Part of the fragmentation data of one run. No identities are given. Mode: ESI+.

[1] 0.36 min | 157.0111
++++ (>50%):
157.0110
+++ (15-50%):
106.9934; 139.0041; 143.0003; 147.0280
++ (4-15%):
107.0242; 134.0138; 133.9816; 121.0030; 140.9827; 111.1431; 92.9915; 112.9086; 97.0030; 111.0064; 114.9757; 128.0158; 146.0279; 124.9994; 95.9742

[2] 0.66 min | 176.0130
++++ (>50%):
158.0022; 156.9683; 160.0766; 170.9639; 176.0154
+++ (15-50%):
158.9607; 125.0049; 107.0135; 129.9806; 157.9702; 154.9561; 172.9604; 139.0087; 166.9372; 138.9622
++ (4-15%):
160.0241

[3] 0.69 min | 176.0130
++++ (>50%):
160.0746
+++ (15-50%):
176.0163; 162.0348; 158.0044; 156.9720; 157.9612; 97.0276; 84.9594; 134.9378
++ (4-15%):
156.9559; 170.9610; 158.0907; 158.9672

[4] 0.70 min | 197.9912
++++ (>50%):
174.9740
+++ (15-50%):
192.9816; 197.9924; 176.0131; 169.0491
++ (4-15%):
170.9597; 177.0426; 150.0186; 157.9988; 93.0340; 138.9512; 106.9909; 178.9249; 116.9757; 159.9799; 153.0468; 174.0266; 174.9471; 192.9605; 176.9710; 132.9457

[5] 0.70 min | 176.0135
++++ (>50%):
158.0007; 160.0737; 156.9611
+++ (15-50%):
171.9759; 84.9595; 170.0331; 148.9746

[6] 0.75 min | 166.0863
++++ (>50%):
120.0802; 166.0889
+++ (15-50%):
84.9592; 143.9932; 162.0080; 125.9851; 121.0807; 103.0530; 102.9709
++ (4-15%):
118.9413; 144.0192; 138.9838; 115.9644; 105.0341; 142.9677; 136.9532; 146.9292; 133.0282

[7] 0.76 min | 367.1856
++++ (>50%):
367.1819
+++ (15-50%):
160.0744
++ (4-15%):
365.1300; 322.1184; 347.0205; 271.2552; 262.9845; 287.8626; 195.0495; 268.9259; 229.9139; 290.9988; 298.8777; 340.9047; 308.9797
+ (<4%):
337.2097; 143.0491; 229.8958; 252.0749; 359.4334; 242.9699; 131.0656; 355.3564; 365.0943; 264.0825; 216.9066; 256.8596; 276.9783

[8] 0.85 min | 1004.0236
++++ (>50%):
943.9880
+++ (15-50%):
944.9874
++ (4-15%):
944.9003; 922.0012; 86.0979; 550.8320; 740.3688; 788.0862; 794.9346; 834.9467; 943.8455; 629.8411; 819.6972; 839.6368
+ (<4%):
184.0332; 700.8859; 794.6070; 367.1211; 848.6111; 732.6475; 769.9586; 810.6381; 864.5652; 621.6674

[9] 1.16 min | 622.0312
++++ (>50%):
622.0240
++ (4-15%):
477.9884; 520.8096; 127.0475; 455.9873; 540.0074; 285.9617; 559.0134; 312.8846; 305.9657; 565.9619; 518.7626; 170.9652; 246.9247; 291.9477; 422.7702; 465.7936; 349.9640; 431.7485; 515.7617; 556.2882; 290.0118; 248.9641; 311.9525; 554.9472; 595.1427; 545.9539; 227.9030

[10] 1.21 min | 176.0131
++++ (>50%):
156.9722; 84.9601; 151.9360
+++ (15-50%):
157.9980; 150.9585; 106.9924; 157.0828; 158.0435; 170.9735; 128.9484; 150.0144; 138.9486; 159.9668

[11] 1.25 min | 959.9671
++++ (>50%):
959.9719; 921.9987
+++ (15-50%):
958.0388
++ (4-15%):
928.1261; 766.5582; 957.9955; 245.9426; 267.9949; 432.9124; 821.2872; 651.4630; 341.9359; 504.1084; 908.9760; 353.0625; 452.8157; 825.9768; 675.1429; 723.9050; 466.4442; 757.2579; 375.0643; 421.2965; 545.9436; 712.6970; 735.6846; 789.9818; 283.1947

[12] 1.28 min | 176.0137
++++ (>50%):
125.0022; 158.0053
+++ (15-50%):
145.0270; 115.0067; 156.9678; 106.9927; 133.9784; 174.0914; 99.0039; 150.0134; 161.0574; 147.0441; 151.9870

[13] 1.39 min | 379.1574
++++ (>50%):
379.1583
++ (4-15%):
220.1177
+ (<4%):
261.0383; 202.0811; 300.1975; 348.8840; 251.0770; 151.1136; 353.0365; 165.0111; 258.0956; 279.1554; 226.1560; 152.1051; 354.8978; 233.1443; 346.3997; 143.0557; 161.0148; 217.0939; 135.0040; 368.8887; 327.9865; 361.0700; 151.0369; 310.0842; 357.8307; 220.0937

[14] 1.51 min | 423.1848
++++ (>50%):
423.1812
+++ (15-50%):
264.1185
++ (4-15%):
105.0349; 177.0593; 264.0697; 265.1249; 177.0425; 115.0788; 185.0430; 230.9713; 287.0432; 327.0229; 229.0929; 305.1035; 310.0972; 216.0627; 223.0227; 395.0974; 273.0839; 328.9434; 87.0456; 179.0604; 252.0355; 234.0859; 292.0415; 205.0191; 259.9648; 261.1344

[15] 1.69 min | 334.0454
++++ (>50%):
105.0332
+++ (15-50%):
297.0639
++ (4-15%):
149.0569; 153.1293; 106.0387; 215.0231; 77.0387; 123.0403; 171.1346; 224.9478; 95.0513; 257.0329; 291.0077; 179.0272
+ (<4%):
170.9951; 118.9839; 181.0515; 319.0109; 309.0063; 334.0457; 150.0563; 153.1016; 233.1627; 158.9977; 171.0197; 316.0711

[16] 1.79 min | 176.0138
++++ (>50%):
145.0272; 149.0620
+++ (15-50%):
106.9981; 134.0344; 118.9396; 158.0017; 152.9957; 163.0352; 117.0325; 170.9655; 168.0265
++ (4-15%):
121.0608

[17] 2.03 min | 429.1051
++++ (>50%):
315.1140; 271.1207
+++ (15-50%):
297.1006; 429.1045; 253.1142; 207.0559; 313.1349; 316.1218; 333.1213
++ (4-15%):
235.0865; 420.1310; 197.0437; 201.0654; 213.1311; 422.8503; 334.1217; 106.0345; 135.1101; 218.0939; 299.8554; 338.9570; 343.1001; 350.3409; 159.0268; 174.9764; 346.0973; 356.1427; 358.2150

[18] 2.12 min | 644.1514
++++ (>50%):
629.1406; 641.2549; 509.0926; 459.0670; 527.1159; 217.0111
+++ (15-50%):
558.1168; 529.1539; 491.2578; 644.1475; 366.0793; 608.1599; 630.1475; 230.0339; 338.0997; 319.1120; 408.6781; 539.1255; 501.9195; 505.1450; 557.1210; 597.2700; 514.7833; 568.0770; 593.6293; 163.0739; 165.0209; 506.7547

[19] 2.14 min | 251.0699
++++ (>50%):
206.0808
+++ (15-50%):
120.0799; 146.0600; 188.0750
++ (4-15%):
207.0659; 234.9483; 207.0961; 121.0830; 189.0749; 177.0045; 180.9856; 217.0669; 158.9921; 169.1303; 234.0846; 119.0742; 166.0807; 131.9754; 100.0583; 233.0246; 229.0568; 240.0779; 142.9839
+ (<4%):
181.9002; 198.9559; 152.0704; 97.0315; 203.9443

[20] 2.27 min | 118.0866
++++ (>50%):
118.0857
+++ (15-50%):
106.4970

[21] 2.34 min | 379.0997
++++ (>50%):
379.0983
++ (4-15%):
265.2652; 335.1096; 320.0941; 336.9536; 227.1963; 300.9079; 266.0336; 193.0106; 313.1358; 329.1043; 363.0339; 218.9043; 317.0793; 121.0657; 131.0530; 225.0357; 183.1203; 310.1041; 370.1077; 116.9901; 189.0516; 253.0804; 258.8951; 350.8454; 119.0098; 145.0467; 177.0002

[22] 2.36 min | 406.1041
++++ (>50%):
406.0990
+++ (15-50%):
85.0294; 377.0543; 333.0696; 153.0201; 257.1234
++ (4-15%):
332.1189; 177.0063; 252.0521; 195.0158; 304.0984; 320.3265; 359.0401; 81.0340; 293.0809; 158.0430; 250.0379; 320.0947; 341.0480; 395.0677; 135.0016; 147.0470; 303.0829; 334.0813; 345.2415; 380.4641; 129.0547; 162.9789

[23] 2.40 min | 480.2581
++++ (>50%):
480.2621
+++ (15-50%):
149.0965
++ (4-15%):
121.0997; 121.0634; 329.0742; 145.0489; 243.0103; 251.0625; 83.0496; 413.1186; 177.0528; 136.0521; 152.1073; 178.0673; 304.0299; 211.0986; 215.0669; 416.2068; 196.0286; 375.2079; 199.0724; 257.0335; 287.0769; 127.0346; 175.0760; 176.0688; 163.0431; 234.0096

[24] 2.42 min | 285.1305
++++ (>50%):
285.1312
+ (<4%):
199.0702; 263.0873; 273.0825; 273.0595; 149.0500; 91.0538; 98.9609; 276.0965; 161.0641; 249.0846; 97.0635; 187.8716; 177.0491; 187.0301; 235.9156; 234.9483; 262.9360; 238.9345; 274.2979; 271.0474; 265.0742; 271.0781; 273.0332; 152.9709; 237.0328; 244.9402; 264.0658

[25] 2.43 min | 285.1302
++++ (>50%):
285.1298
+++ (15-50%):
234.9500
++ (4-15%):
269.9106; 110.0132; 273.0871; 163.0416; 263.0600; 219.0148; 253.2041; 251.9017; 189.1626; 245.9924; 260.9139; 226.0339; 226.1343; 215.0905; 275.0935; 124.0832; 272.0570; 145.0515; 157.0684; 205.0501; 261.0327; 177.0492; 195.0164; 207.1249; 272.9304; 133.0886

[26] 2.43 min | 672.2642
++++ (>50%):
207.0648; 177.0533; 672.2652
+++ (15-50%):
175.0398; 347.0777; 145.0258; 369.1167
++ (4-15%):
654.2465; 121.0647; 208.0683; 219.0956; 178.0578; 624.2426; 339.1075; 325.1068; 265.0794; 337.1005; 179.0726; 322.1012; 176.0420; 351.1035; 305.0849; 85.0286; 348.0871; 439.0290; 655.2690; 332.0544; 411.2022

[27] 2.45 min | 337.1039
++++ (>50%):
337.1043
+++ (15-50%):
207.0647
++ (4-15%):
294.9209; 335.0697; 204.1217; 312.9321; 202.2274; 276.9295; 291.0729; 284.0161; 303.1508; 183.0533; 208.0767; 255.0874; 223.0324
+ (<4%):
276.9086; 335.1638; 227.0833; 299.0797; 330.9415; 295.1577; 315.8748; 297.0623; 151.0381; 231.0890; 295.9181; 237.0366; 247.0093

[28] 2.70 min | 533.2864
++++ (>50%):
533.2855
+++ (15-50%):
207.0671
++ (4-15%):
175.0395; 160.0748; 121.1002; 119.0494; 177.0530; 145.0303; 115.0469; 520.0112; 208.0657; 307.1024; 351.1069; 342.8166
+ (<4%):
149.0966; 423.1015; 470.2056; 471.0432; 146.0575; 205.1311; 434.8222; 323.0484; 336.1019; 343.0952; 494.8122; 510.9543; 234.1046; 284.0943

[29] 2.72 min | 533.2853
++++ (>50%):
533.2867; 207.0645
+++ (15-50%):
177.0570
++ (4-15%):
369.1228; 147.0414; 208.0670; 175.0351; 161.0769; 453.9753; 305.0910; 351.1019; 259.0991; 511.0207; 309.0942; 342.1823; 160.0792; 442.1554; 163.0403; 129.0563
+ (<4%):
153.0571; 246.9221; 493.5867; 176.0226; 265.0866; 145.0456; 368.8128; 531.6956; 172.0507

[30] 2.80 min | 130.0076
++++ (>50%):
130.0074; 78.9967; 118.1014; 120.0190
+++ (15-50%):
127.0103; 97.0058; 88.9538; 88.9789; 107.0002; 86.0177; 119.9848

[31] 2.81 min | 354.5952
++++ (>50%):
177.0534; 303.0833; 153.0181; 334.0746
+++ (15-50%):
343.0833; 325.0734; 203.0208; 237.0247; 301.0696; 269.0298; 233.0127; 335.0819; 219.0115; 158.9955; 201.0578; 201.0125; 273.0925; 134.0368; 258.0541; 263.0464; 137.0623; 185.0133; 239.8550; 160.0005; 273.0309
++ (4-15%):
85.0296; 341.0321; 303.0537

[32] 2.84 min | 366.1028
++++ (>50%):
343.0859; 334.0808; 303.0867; 325.0762
+++ (15-50%):
153.0180; 177.0549
++ (4-15%):
237.0278; 219.0182; 304.0902; 344.0881; 203.0215; 359.0436; 154.0216; 261.0513; 326.0778; 326.0107; 85.0285; 335.0853; 201.0060; 192.0076; 301.0680; 142.9993; 270.0587; 112.9899; 124.9892; 178.0596; 179.0294; 207.0605

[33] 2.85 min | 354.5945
++++ (>50%):
334.0830; 343.0883; 303.0851; 325.0758
+++ (15-50%):
153.0166; 177.0529; 334.0072; 326.0791; 304.0920
++ (4-15%):
207.0100; 287.0578; 253.0015; 189.0074; 178.0575; 85.0278; 203.0252; 142.9965; 174.9776; 346.0890; 155.0156; 233.0161; 237.0232; 301.0305; 110.9749; 335.0565; 335.0858; 158.9877; 334.3116

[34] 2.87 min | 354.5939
++++ (>50%):
303.0878; 343.0916; 325.0772; 334.0811
+++ (15-50%):
153.0190; 177.0529; 237.0310; 177.0050; 301.0720; 317.0875; 252.0429; 219.0160; 154.0188; 199.9779; 260.0526; 344.0869; 207.0660
++ (4-15%):
275.0044; 325.0167; 131.0034; 185.0152; 317.6843; 140.9922; 192.0088; 195.0313; 216.0561; 109.0406; 112.9936

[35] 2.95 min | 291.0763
++++ (>50%):
222.0289
+++ (15-50%):
158.0123; 251.0657; 137.0636; 204.0158; 229.0834; 209.0530; 237.0900
++ (4-15%):
233.0603; 261.0537; 268.8956; 189.0512; 186.0086; 234.0657; 140.0020; 191.0351; 135.0790; 249.0570; 144.0936; 176.0171; 191.1196; 289.1022; 223.0419; 170.9981; 223.0130; 216.9414; 145.0621; 200.0392

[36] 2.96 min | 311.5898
++++ (>50%):
222.0286; 204.0173; 158.0119
+++ (15-50%):
186.0065; 140.0020; 265.0828; 305.0784; 292.0699; 293.0779; 201.0511; 209.0497; 137.0589; 250.0652; 294.0870; 277.0902; 177.0502; 167.9982; 270.0979; 306.0840; 307.0906; 261.0592; 233.0591
++ (4-15%):
173.0600; 221.0573; 263.0623; 277.0460; 266.0992; 176.0233

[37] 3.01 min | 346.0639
++++ (>50%):
332.0499; 346.0618; 219.0210
+++ (15-50%):
143.0001; 324.0683; 149.0592; 314.0212; 316.0655; 170.9933; 177.0066; 301.0328; 182.9821; 168.0048; 231.0515; 325.0746; 187.0417; 203.0408; 232.0293; 177.1432; 299.0823; 158.9990; 162.0584; 201.0068; 146.0529; 217.1590; 257.9727; 315.0882; 322.8887

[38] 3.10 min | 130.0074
++++ (>50%):
130.0067
+++ (15-50%):
106.9950; 97.0096
++ (4-15%):
119.9771; 78.9963; 106.9618; 120.0266

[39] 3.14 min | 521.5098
++++ (>50%):
498.4916; 507.4958
+++ (15-50%):
176.0450; 207.0586; 442.4971; 499.0105; 516.5021; 145.0283; 167.0679; 210.0558; 360.0341; 367.1190; 332.9160; 347.0999; 479.3305
++ (4-15%):
368.1347; 276.1022; 176.0844; 219.0919; 137.0569; 175.0371; 439.9718; 451.4898; 135.0665; 489.5158; 435.8361; 481.2406; 373.1212

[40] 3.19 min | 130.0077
++++ (>50%):
130.0048
+++ (15-50%):
106.9908; 103.9986; 118.0069; 87.0532; 84.9624; 97.0009; 125.0029
++ (4-15%):
88.9495; 116.0085

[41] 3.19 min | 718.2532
++++ (>50%):
209.0804; 387.1449
+++ (15-50%):
191.0696; 388.1474; 151.0385; 137.0590
++ (4-15%):
181.0476; 167.0732; 263.0929; 177.0534; 210.0811; 223.0424; 307.0975; 181.0828; 355.1304; 417.1631; 125.0612; 234.0697; 265.0811; 131.0490; 207.1069; 225.0877; 149.0603; 193.0822; 387.0091; 175.0355; 211.0919
+ (<4%):
185.0641

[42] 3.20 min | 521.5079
++++ (>50%):
207.0641; 507.5009; 498.4987
+++ (15-50%):
177.0549; 175.0407; 167.0746; 119.0846; 360.1318; 219.1053; 92.0523
++ (4-15%):
468.8262; 507.7431; 321.0665; 419.2031; 436.7077; 460.1286; 178.0540; 499.5074; 491.4615; 85.0290; 254.1692; 479.5450; 509.9167; 181.0465; 410.0444; 441.1259; 147.0403; 184.1500

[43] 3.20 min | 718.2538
++++ (>50%):
209.0813; 387.1418
+++ (15-50%):
191.0711; 388.1511; 151.0381
++ (4-15%):
210.0835; 417.1517; 263.0923; 192.0773; 137.0592; 330.1000; 163.0751; 235.0969; 203.0827; 223.0445; 131.0495; 697.1398; 300.0889; 716.3119; 418.1559; 181.0497; 309.1063
+ (<4%):
207.0700; 359.1487; 414.0891; 312.0862; 617.1530; 161.0597

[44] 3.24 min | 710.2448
++++ (>50%):
468.1231; 153.0558; 530.1624
+++ (15-50%):
500.1618; 469.1360; 323.0960; 207.0622; 167.0703; 411.1331; 178.0596; 321.0771; 337.0583; 353.0982; 338.1136; 265.0826; 295.1093; 531.1682; 384.1097; 276.0844; 501.1591; 229.0868
++ (4-15%):
293.0794; 319.0908; 266.0872; 201.0490; 251.0676; 364.1313; 440.1363

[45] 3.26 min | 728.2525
++++ (>50%):
530.1682
+++ (15-50%):
468.1333; 500.1492; 353.1023; 383.1131; 531.1682; 177.0538; 153.0541; 293.0798; 154.0580
++ (4-15%):
532.1743; 501.1693; 322.0887; 321.0671; 367.1214; 384.1169; 385.1653; 371.1692; 147.0491; 401.2177; 530.1057; 201.0558; 654.4349; 354.0495; 301.0445; 424.2844; 492.9751; 664.7001

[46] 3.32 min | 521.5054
++++ (>50%):
207.0636
+++ (15-50%):
147.0432; 507.9867; 507.5033; 175.0381
++ (4-15%):
479.2292; 476.8871; 498.4910; 119.0455; 395.4804; 219.1725; 177.0536; 271.0643; 332.8851; 373.1657; 507.3732; 214.0397; 502.4694; 349.0996; 512.2770; 388.9595; 135.0437; 249.0916; 500.1294; 494.8238; 519.2077; 228.9138; 451.4933

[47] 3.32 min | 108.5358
++++ (>50%):
98.5130
+++ (15-50%):
87.0039; 96.0088
++ (4-15%):
97.5102

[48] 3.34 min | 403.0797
++++ (>50%):
317.0710; 372.0797
+++ (15-50%):
249.0640; 387.0551; 352.0633; 116.9831; 318.0681; 381.0823; 105.0365; 259.0414; 243.0218; 353.0677; 302.0206; 157.0193; 165.0936; 403.0738; 160.0402; 328.9103
++ (4-15%):
140.9879; 343.0825; 373.0884; 330.4026; 254.0484; 353.8998; 361.0642; 345.0515; 97.0303; 185.0441

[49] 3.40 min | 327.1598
++++ (>50%):
327.1637
+++ (15-50%):
271.0955; 296.7156
++ (4-15%):
217.0529; 177.0611; 297.1034; 294.0839; 224.1488; 260.1183; 192.0437; 181.0209; 155.0840; 197.0974; 208.0453; 225.0610; 192.2094; 211.0813; 242.0602; 248.8776; 256.0615; 294.6851; 168.0591; 101.0687; 121.0630; 212.0694; 293.0681; 267.0121; 227.1027

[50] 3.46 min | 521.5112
++++ (>50%):
507.4973
+++ (15-50%):
207.0615; 498.4972; 508.0005; 391.0999; 396.8471
++ (4-15%):
483.0919; 490.1243; 175.0269; 338.2287; 465.2864; 490.1740; 259.9461; 504.0965; 501.0804; 94.9993; 475.1981; 218.1542; 367.0966; 224.0578; 276.1228; 401.0904; 519.1506; 261.0056; 336.8875; 340.0413; 138.0481; 241.0244

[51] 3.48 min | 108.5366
++++ (>50%):
98.5115
+++ (15-50%):
87.0040
++ (4-15%):
86.5635; 96.0103; 97.5153; 88.4220

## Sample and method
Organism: Citrus sinensis
Acquired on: maXis 4G
Preparation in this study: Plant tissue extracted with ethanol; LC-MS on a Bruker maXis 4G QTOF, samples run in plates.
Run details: strain: Parson Brown; genotype: rootstock: Sour Orange; hlb disease rating: 4; health: Sick; material: Budwood
Project: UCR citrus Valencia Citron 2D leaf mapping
